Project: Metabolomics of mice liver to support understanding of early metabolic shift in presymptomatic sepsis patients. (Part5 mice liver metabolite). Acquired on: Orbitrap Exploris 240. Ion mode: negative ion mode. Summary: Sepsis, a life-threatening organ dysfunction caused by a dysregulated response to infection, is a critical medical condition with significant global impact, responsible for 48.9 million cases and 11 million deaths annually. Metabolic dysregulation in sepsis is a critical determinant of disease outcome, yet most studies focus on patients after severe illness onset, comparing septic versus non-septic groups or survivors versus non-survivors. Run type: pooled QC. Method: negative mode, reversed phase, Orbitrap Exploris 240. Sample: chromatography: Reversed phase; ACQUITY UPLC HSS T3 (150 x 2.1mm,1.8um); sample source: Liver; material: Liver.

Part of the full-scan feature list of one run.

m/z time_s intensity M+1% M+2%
371.230 414 1.8e5 18 -
487.278 414 1.6e5 - -
504.268 414 1.1e5 - -
393.191 414 1.1e5 35 -
420.210 414 1.1e5 - -
441.272 414 1.0e5 - -
595.220 414 1.0e5 - -
198.114 414 7.4e4 - -
279.112 414 6.6e4 - -
428.251 414 5.3e4 - -
476.202 414 5.3e4 - -
330.204 415 2.1e5 24 -
910.415 415 1.6e5 53 18
428.201 415 1.1e5 - -
401.240 415 9.9e4 17 -
444.197 415 6.3e4 - -
568.261 415 5.5e4 - -
131.071 415 5.3e4 - -
628.405 415 5.0e4 - -
516.286 415 2.3e5 - -
456.063 415 1.8e5 - -
364.188 415 1.6e5 - -
642.333 415 9.0e4 - -
414.186 415 7.2e4 - -
515.234 415 6.1e4 29 -
528.340 415 5.8e4 - -
626.355 415 4.2e4 - -
430.160 416 1.4e5 - -
474.189 416 1.3e5 - -
372.214 416 1.2e5 - -
461.089 416 1.0e5 - -
485.222 416 8.5e4 24 -
396.173 416 6.0e4 - -
486.257 416 5.3e4 - -
454.217 417 2.3e5 - -
729.435 417 9.0e4 - -
529.250 417 8.9e4 - -
563.234 417 8.6e4 - -
547.239 417 7.9e4 - -
747.354 417 7.0e4 - -
321.044 417 6.9e4 - -
860.488 417 6.3e4 115 -
403.220 417 5.6e4 - -
415.257 417 5.3e4 - -
495.246 417 4.8e4 - -
451.233 417 4.2e4 - -
512.238 417 4.1e4 - -
469.223 417 4.0e4 - -
384.175 417 1.8e5 - -
274.166 417 1.4e5 - -
433.246 417 1.3e5 - -
406.199 417 9.9e4 41 -
333.178 417 9.8e4 - -
406.235 417 9.0e4 - -
306.159 417 8.2e4 - -
511.239 417 7.3e4 - -
888.006 417 6.7e4 117 -
270.182 417 6.3e4 - -
225.161 417 5.8e4 - -
876.964 417 5.0e4 - -
164.035 417 4.8e4 - -
529.290 417 4.3e4 - -
202.109 418 2.5e5 - -
429.236 418 1.1e5 - -
715.401 418 9.8e4 - -
653.801 418 8.6e4 81 -
444.226 418 7.8e4 - -
201.113 418 7.3e4 - -
806.949 418 6.2e4 80 -
514.326 418 5.2e4 - -
487.306 418 5.0e4 - -
527.271 419 1.7e5 - -
549.218 419 1.4e5 - -
378.203 419 1.3e5 22 25
626.302 419 1.3e5 27 -
392.168 419 1.3e5 - -
459.283 419 9.8e4 - -
245.096 419 9.6e4 - -
449.255 419 8.6e4 - -
476.273 419 7.2e4 - -
494.155 419 6.7e4 - -
391.199 419 6.6e4 - -
506.162 419 6.4e4 - -
512.309 419 5.8e4 - -
498.220 419 4.7e4 - -
243.026 419 4.2e4 - -
413.277 419 1.3e5 25 -
435.225 419 1.1e5 - -
236.093 419 1.1e5 - -
558.315 419 1.1e5 - -
458.212 419 1.1e5 - -
462.186 419 9.8e4 - -
213.113 419 7.6e4 - -
102.933 419 5.0e4 - -
172.098 420 1.9e5 - -
318.192 420 1.4e5 - -
127.076 420 1.2e5 - -
334.178 420 9.8e4 - -
378.217 420 9.6e4 - -
540.305 420 7.9e4 - -
303.135 420 6.2e4 - -
456.233 421 3.0e5 19 -
350.151 421 1.0e5 - -
103.040 421 8.7e4 - -
199.043 421 8.5e4 - -
405.236 421 7.7e4 - -
196.025 421 6.9e4 - -
500.310 421 6.0e4 - -
111.082 421 5.4e4 - -
163.040 421 4.8e4 - -
536.287 421 4.7e4 - -
244.985 421 2.3e5 - -
468.283 421 1.3e5 - -
415.235 421 1.2e5 - -
180.989 421 1.0e5 - -
614.302 421 6.2e4 - -
189.077 421 4.7e4 - -
429.272 421 4.4e4 - -
261.134 422 7.8e4 - -
137.024 422 7.3e4 - -
229.108 422 6.9e4 - -
629.363 422 5.0e4 - -
243.124 422 4.8e4 - -
559.292 422 4.6e4 - -
606.399 423 5.5e4 - -
241.054 423 5.0e4 - -
439.293 423 4.4e4 - -
798.419 423 1.3e5 50 -
157.087 423 6.7e4 - -
152.978 423 4.6e4 - -
440.219 423 4.0e4 - -
557.331 424 2.2e5 29 -
563.234 424 2.0e5 31 -
624.323 424 1.5e5 - -
192.993 424 1.5e5 - -
485.217 424 1.3e5 - -
449.240 424 1.1e5 - -
376.224 424 1.0e5 26 -
546.307 424 9.8e4 28 -
512.237 424 9.3e4 - -
556.336 424 8.1e4 - -
182.989 424 7.7e4 - -
573.326 424 7.7e4 - -
510.331 424 6.5e4 - -
495.246 424 6.5e4 - -
487.306 424 6.4e4 - -
569.313 424 5.8e4 - -
499.239 424 4.8e4 - -
437.208 425 1.9e5 17 -
410.189 425 1.9e5 21 36
561.255 425 1.5e5 22 -
364.188 425 1.4e5 - -
490.268 425 1.2e5 - -
483.239 425 9.9e4 - -
463.220 425 8.6e4 - -
392.183 425 8.5e4 - -
285.080 425 7.0e4 - -
433.195 425 6.9e4 - -
510.257 425 6.9e4 - -
497.335 425 5.9e4 - -
405.214 425 5.8e4 - -
514.325 425 5.4e4 - -
217.108 425 4.9e4 - -
565.322 425 4.2e4 - -
447.262 425 5.8e4 - -
102.933 425 4.5e4 - -
754.907 425 4.5e4 - -
723.228 426 2.9e5 37 -
672.231 426 2.7e5 31 -
655.241 426 2.0e5 36 -
230.986 426 1.1e5 - -
668.218 426 9.4e4 40 -
255.087 426 8.9e4 - -
825.921 426 8.8e4 - -
493.267 426 8.3e4 - -
257.103 426 4.2e4 - -
261.134 427 3.0e5 - -
471.266 427 2.6e5 - -
488.252 427 9.6e4 32 -
585.258 427 8.7e4 - -
378.203 427 7.1e4 - -
754.403 427 4.3e4 50 -
253.919 428 8.9e4 - -
408.196 428 8.3e4 - -
962.009 428 7.8e4 - -
200.129 428 5.6e4 - -
443.288 429 1.3e5 - -
159.916 429 9.0e4 - -
541.286 429 7.2e4 - -
303.138 429 6.8e4 - -
253.145 429 5.1e4 - -
213.015 429 4.9e4 - -
486.207 430 1.3e5 - -
498.330 430 9.3e4 - -
626.339 430 6.8e4 - -
343.140 430 5.8e4 - -
243.124 430 5.7e4 - -
102.934 430 5.1e4 - -
552.214 431 2.8e5 27 -
588.191 431 2.1e5 29 -
